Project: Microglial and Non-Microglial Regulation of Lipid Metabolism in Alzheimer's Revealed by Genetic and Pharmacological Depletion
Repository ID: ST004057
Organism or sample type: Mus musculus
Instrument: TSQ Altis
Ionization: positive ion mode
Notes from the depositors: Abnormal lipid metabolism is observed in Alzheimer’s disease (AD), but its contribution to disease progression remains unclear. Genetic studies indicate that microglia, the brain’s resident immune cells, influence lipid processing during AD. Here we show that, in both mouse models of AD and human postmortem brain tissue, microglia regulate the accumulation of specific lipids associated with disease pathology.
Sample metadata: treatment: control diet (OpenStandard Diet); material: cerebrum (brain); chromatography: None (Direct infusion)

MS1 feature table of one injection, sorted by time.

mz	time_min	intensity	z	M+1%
617.8	12.44	1.5e5	-	-
512.3	12.44	1.2e5	-	-
984.6	12.46	2.5e5	1	96
614.9	12.46	2.5e5	-	-
591.4	12.46	2.2e5	1	62
610.5	12.46	2.0e5	-	-
612.2	12.46	1.8e5	-	-
521.6	12.46	1.5e5	-	-
888.0	12.48	2.4e5	-	-
666.8	12.48	2.2e5	-	-
965.3	12.48	2.2e5	-	-
923.2	12.48	2.2e5	-	-
952.7	12.48	2.1e5	-	-
973.2	12.48	2.1e5	-	-
650.7	12.48	1.8e5	-	-
590.4	12.48	1.7e5	-	-
568.1	12.48	1.3e5	-	-
970.4	12.49	2.5e5	-	-
605.6	12.49	2.5e5	-	-
663.6	12.49	2.3e5	-	-
993.6	12.51	2.7e5	1	89
685.1	12.51	2.4e5	-	-
640.2	12.51	1.8e5	-	-
634.2	12.51	1.8e5	-	-
576.9	12.51	1.8e5	-	-
557.8	12.51	1.6e5	-	-
655.9	12.53	2.1e5	-	-
956.2	12.53	1.9e5	-	-
540.3	12.53	1.6e5	-	-
589.0	12.53	9.4e4	-	-
908.0	12.54	2.6e5	-	-
867.8	12.54	2.5e5	-	-
957.4	12.54	2.5e5	-	-
705.8	12.54	2.1e5	-	-
924.0	12.54	2.1e5	-	-
629.8	12.54	1.9e5	-	-
504.3	12.54	1.6e5	-	-
962.7	12.56	2.6e5	-	-
977.1	12.56	2.5e5	-	-
953.7	12.56	2.4e5	-	-
658.7	12.56	2.0e5	-	-
660.1	12.56	1.8e5	-	-
575.7	12.56	1.7e5	-	-
608.7	12.56	1.5e5	-	-
959.9	12.58	2.3e5	-	-
949.2	12.58	2.1e5	-	-
571.1	12.58	2.0e5	-	-
564.9	12.58	2.0e5	-	-
931.9	12.58	1.9e5	-	-
936.1	12.59	2.5e5	-	-
875.4	12.59	2.2e5	-	-
991.6	12.59	1.9e5	-	-
582.9	12.59	1.6e5	-	-
556.4	12.59	1.5e5	-	-
568.6	12.59	1.5e5	-	-
646.8	12.59	1.4e5	-	-
510.7	12.59	1.4e5	-	-
910.8	12.61	2.6e5	-	-
972.6	12.61	2.4e5	-	-
600.8	12.61	2.2e5	-	-
940.1	12.61	2.2e5	-	-
911.3	12.63	2.5e5	-	-
964.4	12.63	2.4e5	-	-
985.1	12.63	2.3e5	-	-
635.5	12.63	2.1e5	-	-
977.4	12.63	2.0e5	-	-
620.2	12.63	2.0e5	-	-
642.5	12.63	1.9e5	-	-
909.4	12.64	2.8e5	-	-
927.1	12.64	2.3e5	-	-
608.2	12.64	1.6e5	-	-
567.7	12.64	1.6e5	-	-
991.0	12.66	2.5e5	-	-
611.7	12.66	2.0e5	-	-
581.3	12.66	1.9e5	-	-
584.4	12.66	1.2e5	-	-
981.0	12.68	2.7e5	-	-
519.4	12.68	2.5e5	-	-
945.6	12.68	2.5e5	-	-
543.5	12.68	2.3e5	-	-
963.3	12.68	2.3e5	-	-
644.6	12.68	1.9e5	-	-
997.5	12.68	1.9e5	-	-
585.3	12.68	1.8e5	-	-
520.4	12.68	1.7e5	-	-
555.5	12.68	1.4e5	-	-
947.3	12.69	2.4e5	-	-
613.5	12.69	2.4e5	-	-
621.6	12.69	2.0e5	-	-
963.8	12.69	2.0e5	-	-
643.0	12.69	1.8e5	-	-
615.9	12.69	1.7e5	-	-
636.4	12.69	1.7e5	-	-
569.1	12.69	1.7e5	-	-
612.5	12.69	1.6e5	-	-
664.1	12.69	1.6e5	-	-
600.4	12.71	2.4e5	-	-
618.9	12.71	2.3e5	-	-
922.0	12.71	2.3e5	-	-
590.8	12.71	1.9e5	-	-
562.4	12.71	1.5e5	-	-
568.2	12.71	1.5e5	-	-
570.1	12.71	1.5e5	-	-
625.0	12.73	2.4e5	-	-
973.0	12.73	2.2e5	-	-
909.0	12.73	2.1e5	-	-
634.1	12.73	2.0e5	-	-
904.2	12.73	1.2e5	-	-
657.1	12.74	2.5e5	-	-
594.9	12.74	2.5e5	-	-
648.7	12.74	2.5e5	-	-
618.4	12.74	2.2e5	-	-
613.0	12.74	1.9e5	-	-
627.0	12.74	1.6e5	-	-
617.9	12.76	2.4e5	-	-
619.6	12.76	2.1e5	-	-
604.8	12.76	1.9e5	-	-
538.8	12.76	1.9e5	-	-
582.6	12.76	1.5e5	-	-
720.3	12.78	2.6e5	-	-
880.2	12.78	2.3e5	-	-
598.4	12.78	2.2e5	-	-
642.2	12.78	1.8e5	-	-
590.4	12.78	1.7e5	-	-
915.3	12.79	2.5e5	-	-
879.3	12.79	2.4e5	-	-
974.6	12.79	2.1e5	-	-
976.5	12.81	2.5e5	-	-
926.0	12.81	2.2e5	-	-
576.9	12.81	1.9e5	-	-
600.9	12.83	2.2e5	-	-
539.8	12.83	1.5e5	-	-
611.3	12.84	2.4e5	-	-
589.0	12.84	2.3e5	-	-
544.5	12.84	1.8e5	-	-
581.7	12.84	1.8e5	-	-
522.6	12.84	1.6e5	-	-
714.9	12.86	2.0e5	-	-
583.4	12.86	1.9e5	-	-
614.8	12.86	1.9e5	-	-
627.8	12.86	1.6e5	-	-
587.7	12.88	2.5e5	-	-
994.0	12.88	2.3e5	-	-
613.1	12.88	2.1e5	-	-
643.9	12.88	1.9e5	-	-
616.1	12.89	2.0e5	-	-
903.0	12.91	2.5e5	-	-
637.7	12.91	1.7e5	-	-
965.1	12.93	2.4e5	-	-
662.0	12.94	2.1e5	-	-
